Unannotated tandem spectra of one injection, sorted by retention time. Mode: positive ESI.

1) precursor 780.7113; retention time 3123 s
• 762.6635,999
• 562.0877,402
• 721.3628,375
• 392.2552,283
• 412.2044,261
• 717.0095,253
• 393.4189,240
• 699.6107,225
• 639.3394,193
• 663.2803,191
• 524.0386,180
• 681.3346,177
• 256.1103,159
• 578.9501,154
• 575.9498,145
• 613.2114,142
• 658.6934,139
• 469.3681,124

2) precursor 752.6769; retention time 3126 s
• 521.2814,999
• 481.2193,962
• 392.0492,951
• 735.2754,820
• 453.2339,598
• 734.3937,551
• 535.2905,517
• 493.2488,501
• 364.2091,202
• 507.3310,176
• 553.1747,163
• 716.0792,157
• 705.9040,150
• 364.9572,129
• 678.7043,124
• 360.9970,121
• 478.9987,106
• 733.3829,89

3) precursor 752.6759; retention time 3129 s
• 521.2450,999
• 481.2455,954
• 493.0580,658
• 507.3619,619
• 734.3802,437
• 535.1765,419
• 392.2011,397
• 688.5594,235
• 453.2766,212
• 733.7997,195
• 363.9857,157
• 389.0832,138
• 631.4357,137
• 535.8348,128
• 421.0309,128
• 735.1562,117
• 709.3701,114
• 617.1975,104

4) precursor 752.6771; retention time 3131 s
• 521.2910,999
• 507.1509,859
• 481.1908,694
• 452.9951,561
• 493.2865,475
• 535.2290,463
• 549.2938,362
• 734.3857,350
• 705.9262,247
• 392.1546,240
• 706.9766,239
• 584.1622,162
• 721.9012,130
• 364.1556,120
• 742.7095,120
• 735.5084,119
• 514.7498,110
• 507.7188,86

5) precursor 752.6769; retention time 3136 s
• 507.2404,999
• 521.2039,913
• 481.2132,890
• 535.2566,782
• 392.1763,478
• 453.1756,340
• 735.4082,320
• 493.3521,316
• 734.8163,315
• 509.1763,267
• 549.2705,182
• 364.2226,174
• 390.2244,113
• 733.3503,111
• 294.3373,108
• 359.0617,104
• 705.6600,76
• 692.4105,73

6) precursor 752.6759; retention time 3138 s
• 521.2989,999
• 481.2154,737
• 507.4515,605
• 535.1523,458
• 493.3327,385
• 453.1455,303
• 506.9358,293
• 392.2524,260
• 734.2639,214
• 734.8536,210
• 509.3276,169
• 549.2686,150
• 364.3127,113
• 635.4114,110
• 465.3257,83
• 671.0433,70
• 563.1019,63
• 616.6992,59

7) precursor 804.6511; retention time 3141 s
• 786.3160,999
• 689.5142,304
• 787.4811,208
• 770.4481,204
• 488.8568,182
• 548.7856,173
• 786.8607,166
• 415.0164,114
• 769.2528,95
• 785.2266,92
• 400.7963,83
• 559.3821,76
• 398.7193,68
• 519.3593,66
• 720.2463,66
• 547.3635,61
• 355.2755,56
• 715.9706,55

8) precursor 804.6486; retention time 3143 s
• 786.3738,999
• 787.1636,491
• 785.4345,480
• 548.7886,312
• 619.3274,164
• 604.7867,137
• 758.5450,117
• 354.8846,110
• 684.7475,106
• 488.9616,103
• 770.8460,99
• 787.8307,98
• 718.8036,94
• 663.0028,92
• 648.9714,73
• 689.2774,73
• 631.6279,71
• 669.3883,71

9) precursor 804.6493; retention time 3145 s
• 786.5560,999
• 787.2368,337
• 785.6487,292
• 549.0337,213
• 686.6953,199
• 741.2881,192
• 757.9420,190
• 689.5134,170
• 546.2701,169
• 605.3682,134
• 619.1579,129
• 547.0867,126
• 769.4523,117
• 687.5246,114
• 684.2346,108
• 770.2195,81
• 719.2787,77
• 674.3033,75

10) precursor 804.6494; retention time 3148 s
• 786.4013,999
• 785.2920,575
• 787.2576,415
• 770.6586,230
• 687.6788,225
• 686.6967,195
• 698.1201,192
• 689.4087,175
• 651.4218,131
• 488.8520,124
• 414.9613,124
• 548.7495,105
• 605.0066,102
• 770.0908,102
• 704.0797,86
• 536.4490,83
• 645.3574,82
• 378.3557,82

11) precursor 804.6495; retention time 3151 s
• 786.8422,999
• 785.5541,559
• 786.2715,358
• 689.1804,351
• 687.4533,208
• 746.4167,150
• 488.9026,145
• 777.4160,139
• 605.3759,131
• 531.3525,126
• 354.9541,107
• 686.7012,103
• 689.8787,102
• 744.0676,102
• 718.7067,90
• 757.4690,84
• 636.1957,79
• 787.4444,77

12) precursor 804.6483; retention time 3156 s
• 786.4223,999
• 785.3378,264
• 686.5300,261
• 787.1847,183
• 488.7108,180
• 687.4583,134
• 576.4473,109
• 741.1766,91
• 769.3944,66
• 788.2548,59
• 685.3268,56
• 550.2166,53
• 558.8800,52
• 334.9497,50
• 688.7334,49
• 602.6093,46
• 619.4415,45
• 745.2065,41

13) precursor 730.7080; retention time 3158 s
• 392.2023,999
• 712.5231,939
• 364.0704,608
• 710.0900,240
• 447.8741,180
• 694.4404,173
• 559.0304,123
• 348.3716,115
• 642.8644,99
• 667.2020,95
• 589.4601,91
• 601.2962,87
• 669.9622,85
• 301.2056,81
• 620.6343,81
• 676.3741,77
• 600.5392,66
• 362.8708,66

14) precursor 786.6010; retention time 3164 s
• 768.3665,999
• 768.8791,377
• 645.6375,324
• 392.3224,323
• 601.3521,305
• 722.6157,263
• 395.3684,245
• 273.0441,226
• 647.4592,202
• 701.4365,202
• 364.0842,194
• 766.0277,187
• 520.2103,168
• 740.4579,150
• 769.4124,149
• 704.2202,142
• 568.2771,139
• 751.6359,138

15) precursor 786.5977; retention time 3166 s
• 769.1533,999
• 601.1980,649
• 751.5770,559
• 768.2805,530
• 364.0968,438
• 640.1141,398
• 392.1660,331
• 701.5486,280
• 693.4487,225
• 712.0329,224
• 709.8348,212
• 294.2346,210
• 474.4093,200
• 755.2867,199
• 503.7035,167
• 423.1341,147
• 524.2858,136
• 692.5336,136

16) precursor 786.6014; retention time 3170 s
• 768.2522,999
• 701.2697,838
• 768.9471,506
• 601.3557,494
• 645.5101,406
• 722.5778,258
• 724.6251,234
• 718.1663,188
• 749.6962,172
• 448.3739,161
• 364.1946,151
• 369.2819,150
• 670.1356,140
• 311.1342,133
• 638.2917,130
• 534.2067,116
• 256.8752,111
• 455.3783,111

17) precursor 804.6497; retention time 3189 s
• 786.1929,999
• 786.9598,718
• 686.6252,659
• 770.4091,556
• 605.4232,375
• 689.3440,343
• 785.3539,282
• 687.3465,212
• 548.7054,162
• 488.7303,145
• 754.5014,125
• 744.5220,120
• 636.8582,113
• 681.2225,104
• 429.1310,101
• 647.1895,101
• 368.1143,101
• 456.2198,98

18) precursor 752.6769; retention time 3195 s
• 481.1292,999
• 507.2430,479
• 521.2873,380
• 509.3070,379
• 735.1123,237
• 479.2444,230
• 549.2980,215
• 467.3542,165
• 535.3802,127
• 453.4107,85
• 392.1938,75
• 706.0433,50
• 390.1575,42
• 683.8141,42
• 731.7498,36
• 451.0225,36
• 734.3262,33
• 670.9041,32

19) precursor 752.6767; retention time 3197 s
• 481.2362,999
• 507.1613,579
• 521.3111,486
• 509.1651,394
• 549.2601,373
• 392.1475,241
• 479.2787,239
• 735.1770,163
• 453.2477,141
• 493.3501,140
• 534.9314,112
• 734.2069,104
• 467.2104,91
• 537.6278,87
• 478.6607,82
• 535.8066,78
• 364.1497,69
• 465.2643,59

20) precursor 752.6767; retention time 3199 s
• 481.1985,999
• 521.2717,485
• 507.1227,451
• 479.1788,265
• 509.2602,243
• 549.3142,233
• 467.2268,212
• 453.0517,196
• 734.3992,163
• 392.0294,147
• 535.2787,101
• 493.3663,100
• 593.0375,56
• 705.6849,55
• 711.6149,52
• 361.0857,48
• 465.3065,43
• 591.6966,39

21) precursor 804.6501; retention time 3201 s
• 785.8500,999
• 548.8800,479
• 786.5560,447
• 769.0983,299
• 787.3510,276
• 533.2595,210
• 761.5090,206
• 686.5292,206
• 689.4987,200
• 644.3734,182
• 605.4416,154
• 683.3879,154
• 573.4081,150
• 770.4672,145
• 733.6198,142
• 674.5074,134
• 524.4094,130
• 738.6960,124

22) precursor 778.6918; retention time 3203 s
• 507.1968,999
• 535.2468,514
• 479.1252,434
• 547.2273,359
• 575.3259,242
• 481.3879,131
• 519.1408,125
• 533.3228,90
• 761.0348,74
• 760.1085,67
• 761.5571,61
• 679.0892,49
• 493.3027,45
• 732.1329,41
• 495.7063,34
• 271.2124,34
• 603.8268,34
• 742.5036,33

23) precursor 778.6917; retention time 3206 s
• 507.2243,999
• 535.2820,465
• 479.2458,385
• 547.3725,357
• 575.2837,288
• 761.0925,247
• 519.2842,142
• 481.1077,100
• 493.4078,92
• 743.6055,64
• 561.2453,58
• 533.2354,50
• 522.6180,47
• 732.2402,45
• 561.7803,39
• 643.2221,31
• 391.9585,30
• 546.2849,27

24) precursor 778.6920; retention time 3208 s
• 507.1942,999
• 479.2324,450
• 547.3307,402
• 535.2419,370
• 519.1986,200
• 761.2560,193
• 575.3342,184
• 481.2523,109
• 563.3321,90
• 493.1303,65
• 561.4207,59
• 760.3579,57
• 491.3962,53
• 742.0272,47
• 392.1668,43
• 663.5841,42
• 533.1722,40
• 716.7479,29

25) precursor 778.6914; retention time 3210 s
• 507.1897,999
• 535.1891,457
• 547.1641,371
• 761.3507,315
• 519.3140,222
• 479.2665,211
• 575.3129,196
• 493.2255,104
• 481.0719,83
• 760.3651,72
• 561.2184,67
• 533.2226,54
• 679.3520,48
• 563.3815,45
• 661.1584,41
• 741.7491,38
• 718.1990,30
• 732.3093,27

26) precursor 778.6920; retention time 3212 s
• 507.1921,999
• 535.2034,404
• 547.2054,330
• 761.2679,187
• 479.1358,187
• 575.3234,171
• 481.3082,156
• 493.3036,146
• 519.1987,77
• 760.4816,76
• 561.3211,73
• 563.1870,53
• 390.2184,48
• 524.4020,29
• 392.1156,28
• 533.3919,27
• 679.0874,25
• 521.2964,22

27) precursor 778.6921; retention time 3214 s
• 507.2010,999
• 547.2308,388
• 479.2871,340
• 535.1954,323
• 575.3521,273
• 519.2930,133
• 493.2386,124
• 761.3873,118
• 481.1090,114
• 760.7405,76
• 561.1470,72
• 533.3858,59
• 768.1178,47
• 491.1234,44
• 731.9133,41
• 568.3899,34
• 563.4993,34
• 663.5461,32

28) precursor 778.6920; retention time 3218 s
• 507.2097,999
• 547.1467,313
• 535.1953,276
• 479.3013,209
• 761.3506,175
• 481.2482,160
• 533.2368,121
• 575.3074,117
• 493.1905,111
• 519.2246,106
• 561.3580,77
• 760.6964,70
• 478.7879,41
• 679.2151,33
• 392.2959,33
• 507.8135,33
• 563.6455,32
• 589.3832,27

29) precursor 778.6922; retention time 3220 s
• 507.2131,999
• 535.2211,389
• 547.2462,384
• 479.2530,256
• 481.1704,195
• 493.2908,179
• 533.1152,174
• 575.3388,144
• 519.1838,127
• 761.4244,120
• 561.2707,96
• 760.4086,73
• 679.0389,71
• 521.1570,48
• 760.9145,42
• 677.7377,30
• 603.2259,25
• 392.2081,20

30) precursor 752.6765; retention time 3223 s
• 481.3235,999
• 507.3144,794
• 535.2026,659
• 521.1126,643
• 549.2425,402
• 735.1906,402
• 453.2019,310
• 467.1556,275
• 493.3041,253
• 479.2431,223
• 509.3472,208
• 734.1894,149
• 392.1522,126
• 563.2913,71
• 495.0467,60
• 535.7778,42
• 389.9544,34
• 473.0419,32

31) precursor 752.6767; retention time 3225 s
• 507.1817,999
• 481.1276,977
• 535.2515,786
• 521.2917,547
• 549.2156,499
• 453.3735,426
• 467.2031,302
• 734.6580,250
• 479.2252,225
• 493.3106,223
• 392.1931,186
• 509.3635,185
• 369.2834,99
• 537.3625,97
• 364.2632,87
• 735.5148,80
• 452.8090,60
• 563.2805,42

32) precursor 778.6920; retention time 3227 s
• 507.1441,999
• 547.1863,390
• 479.2856,338
• 535.2117,277
• 575.1605,257
• 493.3552,207
• 561.3678,176
• 481.3011,172
• 761.2994,153
• 533.3641,134
• 519.2401,95
• 760.7304,78
• 563.3119,57
• 732.2094,41
• 521.2669,41
• 743.1070,41
• 491.1341,40
• 679.1873,39

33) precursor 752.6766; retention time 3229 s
• 507.1819,999
• 481.2168,968
• 535.2256,883
• 549.1561,590
• 467.2635,497
• 521.1955,472
• 453.1412,367
• 493.2550,270
• 479.2937,228
• 734.9255,227
• 509.2873,198
• 735.4526,151
• 392.0143,115
• 495.1089,106
• 734.1388,73
• 577.3015,65
• 486.0594,49
• 535.7734,48

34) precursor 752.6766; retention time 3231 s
• 507.1718,999
• 481.1578,887
• 535.3087,573
• 453.1262,413
• 549.2606,405
• 467.2161,361
• 521.1855,289
• 735.3482,258
• 479.3247,201
• 493.3559,164
• 509.3392,145
• 495.3521,124
• 734.4748,115
• 392.2704,80
• 363.9958,69
• 689.1099,68
• 537.5693,62
• 492.8184,49

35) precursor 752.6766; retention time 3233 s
• 507.1602,999
• 481.1707,942
• 535.2280,809
• 493.2203,423
• 521.2357,412
• 549.2003,376
• 467.2397,348
• 479.2302,269
• 453.2505,222
• 735.2336,190
• 509.2742,165
• 392.1041,144
• 734.3812,106
• 495.3317,68
• 389.0973,47
• 563.2549,43
• 537.3851,39
• 364.2457,37

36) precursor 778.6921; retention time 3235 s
• 507.1237,999
• 493.1710,448
• 479.1743,412
• 575.2007,384
• 561.2601,379
• 535.3646,307
• 547.2363,295
• 761.3055,242
• 481.2016,226
• 533.2995,170
• 521.2731,153
• 519.1920,62
• 760.4645,58
• 679.1349,54
• 505.1414,43
• 603.3715,41
• 563.2203,31
• 663.2799,30

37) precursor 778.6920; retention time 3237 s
• 507.1978,999
• 493.1377,453
• 479.1348,441
• 561.2612,372
• 547.2271,346
• 761.1008,328
• 535.2469,309
• 575.1630,279
• 481.2355,246
• 533.3887,183
• 521.2473,145
• 519.2817,91
• 743.2616,65
• 589.2417,54
• 603.3256,46
• 562.9073,30
• 509.4934,24
• 390.2101,22

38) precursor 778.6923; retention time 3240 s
• 507.1266,999
• 479.1926,492
• 493.1865,464
• 561.2569,323
• 547.1532,306
• 761.0780,304
• 481.1318,270
• 575.1955,247
• 535.3149,216
• 519.3062,123
• 532.9193,92
• 521.2130,91
• 603.4562,74
• 533.4301,53
• 589.2061,44
• 507.6964,39
• 679.1256,36
• 431.3032,36

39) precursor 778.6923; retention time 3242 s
• 507.2021,999
• 479.1508,499
• 493.2250,480
• 575.2014,396
• 561.1433,359
• 761.2915,290
• 547.2183,282
• 481.1813,214
• 535.2117,212
• 533.1672,199
• 521.3136,135
• 519.5334,61
• 518.9439,61
• 603.2123,56
• 589.3483,49
• 679.1663,49
• 492.7072,47
• 546.6575,43

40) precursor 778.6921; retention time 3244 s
• 507.2020,999
• 479.1021,543
• 561.2415,438
• 493.0422,361
• 575.3613,284
• 760.9762,265
• 533.2770,264
• 481.2421,237
• 535.1913,177
• 547.4398,172
• 761.5314,161
• 521.2653,102
• 546.9242,102
• 519.2399,83
• 589.3340,65
• 493.5443,63
• 603.3396,55
• 679.1175,47

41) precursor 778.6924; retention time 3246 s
• 507.1779,999
• 479.1933,514
• 493.1647,415
• 561.2108,302
• 533.1661,282
• 547.2288,268
• 760.8386,225
• 535.2789,211
• 575.3015,209
• 481.2012,206
• 761.5327,166
• 521.1592,144
• 603.4456,89
• 519.3667,63
• 509.2781,40
• 507.6970,39
• 679.1609,38
• 491.2416,34

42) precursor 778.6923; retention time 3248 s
• 507.1551,999
• 479.2763,416
• 493.2043,382
• 547.1735,302
• 533.2729,287
• 561.1370,275
• 575.3326,259
• 761.3327,242
• 535.3840,176
• 481.2146,137
• 521.3199,93
• 561.6582,78
• 760.7264,61
• 519.2214,60
• 478.7245,51
• 603.3963,49
• 509.2803,37
• 589.2457,33

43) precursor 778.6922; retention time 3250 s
• 507.1686,999
• 479.2812,440
• 493.3082,410
• 561.2360,374
• 535.1985,369
• 575.2238,361
• 761.1817,310
• 533.2149,278
• 521.1635,230
• 547.1837,217
• 481.1549,192
• 603.2171,143
• 589.3629,59
• 519.3364,57
• 478.7176,52
• 509.2140,42
• 505.2104,37
• 492.7148,34

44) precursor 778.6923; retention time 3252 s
• 507.1641,999
• 479.1566,532
• 493.1980,517
• 561.2145,329
• 535.1487,328
• 761.1411,314
• 533.1724,280
• 547.2904,265
• 575.2361,259
• 521.1760,182
• 481.1552,154
• 519.2060,111
• 603.5256,81
• 589.2285,65
• 505.2329,59
• 563.2135,36
• 679.2192,30
• 760.2255,29

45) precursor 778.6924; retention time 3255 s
• 507.1965,999
• 479.1901,534
• 493.1787,522
• 535.2164,440
• 761.1381,358
• 561.2029,355
• 533.1517,339
• 575.1407,328
• 547.2816,233
• 521.4080,180
• 481.3165,166
• 519.0831,113
• 603.3101,97
• 509.1631,53
• 589.1788,48
• 493.6904,39
• 505.2859,36
• 760.2451,31

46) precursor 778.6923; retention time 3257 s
• 507.1572,999
• 493.1732,548
• 479.1646,521
• 561.3431,425
• 533.2099,417
• 535.2050,410
• 761.1815,382
• 575.1688,302
• 547.3050,268
• 521.1718,211
• 481.2046,129
• 519.2410,115
• 603.3929,112
• 589.2417,44
• 761.7090,41
• 743.3216,37
• 507.6843,27
• 533.8077,26

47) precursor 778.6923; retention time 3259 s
• 507.1902,999
• 493.1753,535
• 533.2156,501
• 479.1570,492
• 535.1866,475
• 561.1735,401
• 761.2037,374
• 575.2264,276
• 521.1716,224
• 547.2050,205
• 519.2292,126
• 481.2543,103
• 603.1653,83
• 589.3801,64
• 760.3270,42
• 563.2802,21
• 549.6323,20

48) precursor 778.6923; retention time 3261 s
• 507.1661,999
• 479.1228,513
• 535.2355,499
• 493.1676,436
• 761.2854,369
• 561.2399,350
• 533.2241,349
• 521.3305,280
• 575.3395,220
• 547.3265,195
• 481.2261,126
• 603.2194,123
• 519.2791,108
• 509.2781,98
• 589.3351,61
• 743.4058,43
• 520.7745,43
• 760.5735,42

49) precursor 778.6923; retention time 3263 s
• 507.1836,999
• 493.1155,533
• 479.1205,511
• 761.1872,485
• 535.3150,485
• 533.1791,452
• 521.2657,307
• 561.2167,269
• 547.2047,204
• 575.2220,194
• 519.2673,120
• 481.2556,114
• 603.4110,105
• 509.2791,81
• 589.2532,69
• 549.3102,64
• 505.3399,40
• 534.6548,39

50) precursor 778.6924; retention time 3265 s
• 507.0986,999
• 535.1626,706
• 479.1575,649
• 761.3327,558
• 493.1993,482
• 533.3765,427
• 521.3300,258
• 561.3014,235
• 519.1954,197
• 575.3974,166
• 603.3592,148
• 532.8517,142
• 547.3228,113
• 481.3011,110
• 589.3220,94
• 760.4879,83
• 743.4767,50
• 574.8519,50

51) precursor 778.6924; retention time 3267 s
• 507.1573,999
• 535.1960,739
• 493.1436,524
• 479.1713,521
• 533.1995,462
• 761.2061,355
• 521.1860,350
• 561.2055,274
• 519.1915,195
• 547.1868,153
• 603.3962,126
• 575.3685,117
• 549.3840,97
• 481.2806,88
• 589.3206,86
• 509.2137,69
• 505.0547,48
• 577.2316,45

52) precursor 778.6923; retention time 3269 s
• 507.1373,999
• 535.1936,699
• 533.2031,601
• 493.1415,551
• 479.1341,510
• 761.3398,334
• 519.1346,306
• 521.1979,277
• 561.2418,258
• 547.2772,204
• 481.3774,166
• 603.4191,165
• 575.1630,126
• 760.7249,125
• 509.2085,55
• 589.2821,49
• 507.7012,43
• 549.4547,37

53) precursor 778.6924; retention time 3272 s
• 507.1826,999
• 535.1805,777
• 479.1612,644
• 533.1734,619
• 493.1465,578
• 519.1704,393
• 521.2006,363
• 761.3226,333
• 561.2093,191
• 547.2936,180
• 575.3481,166
• 603.3651,118
• 549.3285,103
• 481.1891,81
• 760.4583,80
• 505.2645,79
• 509.1480,55
• 535.7302,46

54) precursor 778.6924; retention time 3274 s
• 507.1795,999
• 535.2103,759
• 479.1520,632
• 493.2026,569
• 533.1908,508
• 761.1260,320
• 521.1731,275
• 519.3750,205
• 561.3469,180
• 549.2577,164
• 547.1848,156
• 603.2257,151
• 575.2644,146
• 505.3037,98
• 761.6351,87
• 481.1363,74
• 577.2447,57
• 518.8380,51

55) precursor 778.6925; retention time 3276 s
• 507.1475,999
• 535.1680,839
• 533.2113,608
• 479.1557,585
• 493.1786,579
• 521.1574,365
• 761.2598,351
• 519.1971,328
• 547.1458,180
• 561.2102,164
• 575.2863,148
• 603.1797,130
• 481.2539,128
• 760.6918,115
• 505.2578,90
• 509.3206,88
• 577.2000,79
• 549.1653,64

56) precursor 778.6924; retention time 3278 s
• 507.1483,999
• 535.1968,770
• 533.2136,513
• 479.1721,488
• 493.1845,465
• 761.3575,386
• 521.2144,383
• 519.1642,330
• 561.3306,209
• 547.1567,167
• 549.2708,154
• 505.3343,120
• 481.2464,119
• 603.3086,104
• 760.5785,94
• 575.0355,73
• 509.2346,65
• 563.3668,53

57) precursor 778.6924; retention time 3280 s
• 507.1915,999
• 535.1740,639
• 533.1750,569
• 493.2454,546
• 479.1686,486
• 521.2076,407
• 761.1970,365
• 519.1580,323
• 547.2140,211
• 561.2264,203
• 549.3718,175
• 603.2105,148
• 505.3502,146
• 481.2834,108
• 575.3722,101
• 535.6992,66
• 577.4912,56
• 533.7129,52

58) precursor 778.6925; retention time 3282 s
• 507.1517,999
• 535.1799,784
• 479.1682,487
• 533.1534,471
• 493.1758,439
• 521.2964,397
• 761.2409,367
• 519.2347,245
• 561.2502,171
• 547.3256,152
• 481.1597,134
• 549.2648,128
• 505.2269,93
• 603.1782,89
• 575.2200,61
• 509.3779,55
• 563.3607,47
• 533.7144,37

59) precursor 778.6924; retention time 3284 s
• 507.3436,999
• 535.2207,896
• 533.2055,563
• 493.1615,508
• 521.1514,411
• 761.1860,404
• 479.1564,400
• 519.2408,310
• 549.2841,244
• 547.2401,234
• 561.2819,189
• 481.3531,153
• 506.7965,145
• 603.3830,142
• 505.2086,119
• 575.2512,101
• 743.2953,65
• 760.4016,49

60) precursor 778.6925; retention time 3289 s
• 507.2004,999
• 535.2109,668
• 533.1957,488
• 521.1503,448
• 493.1875,413
• 479.2486,346
• 549.3107,236
• 761.4725,198
• 519.1796,172
• 561.2122,154
• 547.1549,146
• 505.2057,136
• 563.3633,92
• 760.8386,80
• 575.2621,63
• 481.1727,60
• 509.1671,35
• 577.3861,32

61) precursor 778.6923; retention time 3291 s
• 507.1970,999
• 535.1696,705
• 521.1786,525
• 533.2139,472
• 493.1333,444
• 479.3130,345
• 761.0768,322
• 519.2226,228
• 505.1566,178
• 549.3007,174
• 561.2477,160
• 547.2422,143
• 575.2186,103
• 481.2473,97
• 563.3027,93
• 761.5912,86
• 478.7155,70
• 465.2022,46

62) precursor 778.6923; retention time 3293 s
• 507.1641,999
• 535.1243,742
• 521.1813,494
• 493.2042,451
• 533.1863,399
• 479.1508,367
• 761.1822,311
• 519.1979,222
• 547.2509,163
• 563.2689,127
• 760.3661,120
• 549.3859,118
• 561.4146,116
• 575.2173,100
• 481.4094,75
• 504.9959,71
• 480.8941,71
• 505.5464,60

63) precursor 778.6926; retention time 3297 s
• 507.1731,999
• 535.2056,631
• 533.1579,535
• 521.1707,521
• 493.2106,381
• 761.2102,271
• 479.2594,250
• 519.2649,212
• 561.2041,205
• 505.3816,154
• 523.2040,142
• 547.1530,115
• 481.2681,109
• 549.1068,105
• 563.3596,93
• 575.3066,64
• 509.3773,58
• 507.7007,47

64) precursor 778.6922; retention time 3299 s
• 507.1838,999
• 535.1816,682
• 521.2672,492
• 533.1918,437
• 493.1692,347
• 761.1678,342
• 479.1597,214
• 561.2654,182
• 505.2148,148
• 481.1924,115
• 547.3849,115
• 549.3350,106
• 519.2559,104
• 523.1797,98
• 563.4813,82
• 574.9560,53
• 575.4641,53
• 562.9542,52

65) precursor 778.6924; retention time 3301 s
• 507.1540,999
• 535.2026,507
• 521.2109,443
• 533.2004,413
• 493.1825,340
• 761.2101,242
• 479.1158,213
• 561.1308,169
• 505.2910,157
• 519.2256,136
• 523.3264,122
• 549.2708,103
• 547.2086,79
• 481.1597,71
• 509.3131,53
• 760.3671,51
• 575.2892,51
• 392.2059,47

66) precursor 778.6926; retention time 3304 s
• 507.1438,999
• 535.1310,523
• 521.3095,511
• 533.1955,450
• 761.1813,356
• 493.3124,350
• 479.2328,293
• 505.2018,244
• 523.3746,143
• 561.4332,142
• 481.3252,137
• 519.2616,129
• 549.3636,97
• 563.1577,82
• 547.1712,82
• 575.0976,78
• 560.8940,57
• 467.2819,56

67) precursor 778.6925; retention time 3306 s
• 507.1996,999
• 535.1539,665
• 521.1750,615
• 533.2411,594
• 493.1667,391
• 561.2151,279
• 505.1797,231
• 519.2097,204
• 479.3103,197
• 761.4609,187
• 563.2158,184
• 760.8329,184
• 523.1873,153
• 481.2387,145
• 575.1810,125
• 547.2955,110
• 549.2792,105
• 495.3513,78

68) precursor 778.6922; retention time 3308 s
• 507.1552,999
• 521.2014,602
• 535.1686,572
• 533.2045,548
• 493.1698,405
• 761.2170,286
• 479.1628,228
• 505.3288,192
• 563.2177,174
• 519.3377,171
• 523.3729,156
• 561.2296,155
• 547.2474,139
• 481.1749,138
• 575.3641,84
• 549.4602,64
• 679.2020,55
• 760.5847,54

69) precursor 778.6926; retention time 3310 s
• 507.2018,999
• 535.1976,779
• 533.3620,510
• 521.1405,481
• 493.1315,445
• 761.2600,324
• 479.2543,248
• 561.2966,246
• 481.2548,227
• 505.1128,206
• 519.2129,167
• 547.1724,165
• 523.4958,147
• 563.2840,121
• 522.8924,116
• 549.1273,94
• 575.1935,83
• 532.8314,56

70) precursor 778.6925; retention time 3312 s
• 507.1515,999
• 535.0939,702
• 521.1865,549
• 493.1618,518
• 533.2100,473
• 505.2341,280
• 761.4151,271
• 479.1462,220
• 519.2657,181
• 481.2840,176
• 561.1248,156
• 547.1810,142
• 563.2447,123
• 760.6473,85
• 549.3245,82
• 523.4530,80
• 522.9331,75
• 575.3021,74

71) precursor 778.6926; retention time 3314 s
• 507.1935,999
• 535.2332,662
• 521.2062,634
• 533.1758,492
• 493.1213,436
• 761.1594,349
• 505.1785,270
• 481.3324,235
• 519.2989,231
• 561.2309,226
• 479.2814,181
• 547.2999,156
• 563.3228,152
• 549.3452,146
• 523.3759,140
• 575.3192,126
• 577.3928,83
• 522.6787,56

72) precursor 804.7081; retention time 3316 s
• 533.3401,999
• 561.1957,625
• 519.2625,592
• 547.3260,535
• 787.3061,534
• 505.3265,400
• 549.2158,318
• 507.1835,279
• 559.3116,263
• 573.2740,176
• 786.4537,157
• 587.2911,145
• 589.1022,134
• 532.8063,130
• 521.1114,121
• 575.1895,92
• 546.7790,86
• 769.3031,83

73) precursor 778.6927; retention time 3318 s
• 507.1379,999
• 535.2180,831
• 533.1883,651
• 493.1360,617
• 521.2289,607
• 479.2437,355
• 761.0695,306
• 505.2744,286
• 481.3015,284
• 561.2469,264
• 519.2083,236
• 523.2856,181
• 563.4053,140
• 547.0170,138
• 509.1982,132
• 549.4476,113
• 575.2017,90
• 495.2671,74

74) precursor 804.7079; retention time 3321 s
• 533.2463,999
• 561.2036,738
• 787.3283,619
• 547.2316,589
• 519.2143,473
• 549.2195,413
• 507.2977,341
• 505.2800,287
• 587.3380,180
• 521.2821,138
• 559.2999,135
• 535.3135,135
• 786.6278,113
• 575.4041,101
• 769.4124,100
• 573.2957,97
• 589.2642,84
• 603.2555,59

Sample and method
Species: Homo sapiens
Preparation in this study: Lipid extraction from cultured fibroblasts; lipidomics by LC-MS.
Run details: treatment: human cytomegalovirus infection; material: fibroblast cells
Dataset: MetaboLights MTBLS652 - GNPS Infection-Induced Peroxisome Biogenesis Is a Metabolic Strategy for Herpesvirus Replication
